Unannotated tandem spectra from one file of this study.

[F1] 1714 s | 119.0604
119.0603|1.000
59.0493|0.023
